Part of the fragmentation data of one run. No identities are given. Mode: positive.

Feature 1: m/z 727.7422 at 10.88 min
mass | 151.147 | 158.964 | 226.953 | 227.953 | 293.110 | 294.941 | 307.224 | 308.222 | 312.314 | 351.781 | 441.290 | 456.827 | 685.440 | 725.462
RelativeIntensity | 22 | 29 | 100 | 20 | 20 | 25 | 52 | 21 | 22 | 20 | 35 | 28 | 38 | 26

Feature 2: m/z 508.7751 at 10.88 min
mass | 226.955 | 256.263 | 265.959 | 284.320 | 347.254 | 354.372 | 374.236 | 409.386 | 421.214 | 441.189 | 441.299 | 442.303 | 505.332 | 506.337
RelativeIntensity | 19 | 28 | 16 | 18 | 17 | 18 | 17 | 20 | 18 | 16 | 100 | 41 | 30 | 22

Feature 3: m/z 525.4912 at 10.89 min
mass | 108.084 | 159.903 | 184.885 | 203.102 | 254.285 | 276.166 | 405.346 | 441.303 | 442.310 | 455.313 | 455.675 | 456.314 | 522.600 | 523.609
RelativeIntensity | 5 | 6 | 10 | 10 | 6 | 9 | 6 | 6 | 8 | 100 | 7 | 34 | 6 | 10

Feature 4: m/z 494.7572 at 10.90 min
mass | 226.949 | 455.313 | 456.317 | 457.321 | 473.351 | 493.218
RelativeIntensity | 4 | 100 | 31 | 5 | 3 | 2

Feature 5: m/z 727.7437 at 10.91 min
mass | 135.007 | 158.968 | 158.996 | 226.950 | 294.934 | 307.223 | 327.131 | 441.292 | 455.314 | 464.269 | 620.401 | 641.347 | 660.815 | 685.434
RelativeIntensity | 21 | 24 | 21 | 96 | 59 | 100 | 22 | 33 | 33 | 27 | 22 | 24 | 23 | 24

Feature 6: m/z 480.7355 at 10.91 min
mass | 149.023 | 226.949 | 243.249 | 256.298 | 266.245 | 276.173 | 293.168 | 434.354 | 441.297 | 441.359 | 442.301 | 443.300 | 478.233 | 478.327
RelativeIntensity | 6 | 4 | 4 | 4 | 4 | 4 | 4 | 4 | 100 | 7 | 32 | 7 | 4 | 5

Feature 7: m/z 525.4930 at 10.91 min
mass | 108.074 | 128.138 | 139.053 | 217.111 | 304.980 | 320.861 | 438.156 | 454.283 | 455.313 | 456.316 | 485.383 | 522.589 | 523.564 | 523.596
RelativeIntensity | 11 | 6 | 6 | 6 | 6 | 7 | 6 | 6 | 100 | 45 | 6 | 10 | 8 | 16

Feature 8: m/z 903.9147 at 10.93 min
mass | 226.953 | 362.930 | 455.318 | 471.287 | 473.288 | 538.263 | 575.264 | 576.274 | 660.280 | 661.304 | 662.304 | 663.308 | 702.861 | 901.582
RelativeIntensity | 39 | 44 | 25 | 100 | 21 | 21 | 32 | 21 | 18 | 72 | 31 | 25 | 25 | 19

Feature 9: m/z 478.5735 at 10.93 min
mass | 109.100 | 127.145 | 128.154 | 137.098 | 142.163 | 256.298 | 276.166 | 289.176 | 293.177 | 307.186 | 419.230 | 439.332 | 441.299 | 459.279
RelativeIntensity | 6 | 14 | 8 | 7 | 6 | 7 | 8 | 15 | 10 | 7 | 6 | 12 | 100 | 8

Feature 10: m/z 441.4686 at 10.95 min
mass | 229.138 | 237.115 | 244.124 | 273.057 | 275.112 | 336.252 | 357.149 | 371.165 | 435.029 | 438.250 | 438.502 | 439.238 | 439.287 | 439.505
RelativeIntensity | 4 | 3 | 4 | 4 | 3 | 3 | 3 | 3 | 3 | 3 | 100 | 3 | 3 | 55

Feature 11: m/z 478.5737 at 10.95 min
mass | 127.145 | 141.159 | 149.023 | 242.295 | 275.171 | 277.063 | 293.176 | 301.177 | 307.189 | 315.154 | 415.840 | 433.329 | 434.330 | 441.296
RelativeIntensity | 24 | 29 | 67 | 15 | 16 | 18 | 38 | 19 | 26 | 16 | 19 | 29 | 41 | 100

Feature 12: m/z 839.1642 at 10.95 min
mass | 158.963 | 226.951 | 331.189 | 377.215 | 413.261 | 430.914 | 455.311 | 566.896 | 634.870 | 702.862 | 770.862 | 835.580 | 836.581 | 837.589
RelativeIntensity | 16 | 100 | 11 | 14 | 13 | 33 | 25 | 33 | 20 | 13 | 13 | 13 | 29 | 20

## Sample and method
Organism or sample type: Cyanobacteria
Instrument: maXis
Preparation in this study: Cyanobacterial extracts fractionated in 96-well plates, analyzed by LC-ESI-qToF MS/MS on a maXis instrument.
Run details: method: LC-ESI-qToF MS/MS, maXis
Study: Cyanobacteria
